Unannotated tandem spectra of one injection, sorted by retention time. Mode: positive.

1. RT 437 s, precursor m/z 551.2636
#MZ, rel. int. [%]
551.264, 100
533.255, 16
463.212, 14
460.228, 11
450.239, 10
524.272, 8
464.215, 8
534.257, 8
523.262, 8
239.155, 6
342.157, 6
478.233, 6
446.212, 6
476.250, 6

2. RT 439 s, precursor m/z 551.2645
#MZ, rel. int. [%]
551.266, 100
533.257, 17
450.246, 16
523.261, 12
463.210, 11
449.228, 11
534.258, 11
461.242, 9
477.267, 8
261.143, 8
522.239, 8
221.113, 8
533.191, 8
460.227, 7

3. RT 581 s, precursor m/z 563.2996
#MZ, rel. int. [%]
563.301, 100
435.251, 19
535.271, 15
436.253, 13
434.205, 12
517.264, 12
448.220, 10
447.220, 10
507.278, 10
536.310, 9
536.267, 9
101.071, 8
461.234, 8
433.213, 7

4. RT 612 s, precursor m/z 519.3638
#MZ, rel. int. [%]
519.365, 100

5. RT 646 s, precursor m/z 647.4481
#MZ, rel. int. [%]
647.449, 100
535.320, 21
213.074, 19
149.059, 12
536.319, 8
537.335, 8
423.195, 7
214.084, 7
461.232, 6
139.073, 6
455.335, 6
167.068, 6
182.096, 6
191.135, 6

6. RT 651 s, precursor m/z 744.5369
#MZ, rel. int. [%]
744.535, 100
269.101, 78
251.091, 52
572.388, 39
233.079, 25
223.094, 22
308.144, 22
205.085, 22
687.469, 21
684.515, 20
177.089, 20
305.172, 18
381.223, 17
742.524, 16

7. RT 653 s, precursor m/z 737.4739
#MZ, rel. int. [%]
737.473, 100
308.147, 22
290.139, 16
161.068, 9
269.107, 8
242.122, 8
438.295, 8
234.145, 8
735.446, 7
145.092, 7
175.063, 6
233.175, 6
280.149, 6
288.126, 6

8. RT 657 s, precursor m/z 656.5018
#MZ, rel. int. [%]
225.075, 100
207.063, 34
467.336, 34
355.212, 24
189.052, 23
243.087, 21
544.354, 17
179.069, 17
161.059, 15
226.080, 14
468.343, 13
197.078, 12
264.119, 10
434.248, 10

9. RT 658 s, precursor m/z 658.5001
#MZ, rel. int. [%]
225.074, 100
658.500, 79
546.377, 33
489.313, 30
207.067, 28
355.209, 26
467.334, 24
226.076, 23
179.068, 21
601.445, 21
243.084, 17
189.052, 16
161.060, 15
468.337, 15

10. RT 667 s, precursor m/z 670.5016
#MZ, rel. int. [%]
670.501, 100
558.371, 43
559.377, 23
446.252, 15
447.252, 12
666.956, 11
316.117, 9
123.120, 9
205.141, 8
667.578, 8
428.243, 7
560.394, 6
446.196, 6
559.338, 6

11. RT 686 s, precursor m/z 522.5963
#MZ, rel. int. [%]
522.596, 100
270.315, 6

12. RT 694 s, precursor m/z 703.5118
#MZ, rel. int. [%]
703.509, 100
591.391, 28
592.388, 15
479.256, 14
299.060, 11
286.140, 10
479.224, 10
217.119, 9
355.077, 9
367.139, 8
368.162, 8
349.121, 7
461.239, 7
496.328, 7

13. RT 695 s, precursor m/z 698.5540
#MZ, rel. int. [%]
181.049, 100
253.068, 63
235.060, 55
207.064, 51
163.075, 46
209.079, 41
135.079, 26
191.068, 22
161.058, 18
182.052, 18
181.085, 18
225.075, 12
591.383, 12
153.054, 11

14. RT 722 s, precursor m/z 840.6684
#MZ, rel. int. [%]
272.163, 100
840.669, 52
584.428, 48
602.442, 37
364.211, 31
273.167, 27
585.429, 23
603.444, 21
551.503, 19
274.177, 18
239.235, 18
313.272, 15
586.442, 14
586.399, 14

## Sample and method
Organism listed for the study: Alcyonacea
Mass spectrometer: maXis 4G
Preparation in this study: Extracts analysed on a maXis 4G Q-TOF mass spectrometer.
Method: maXis 4G, LC-MS/MS
Title: SIO coral
Tags: coral
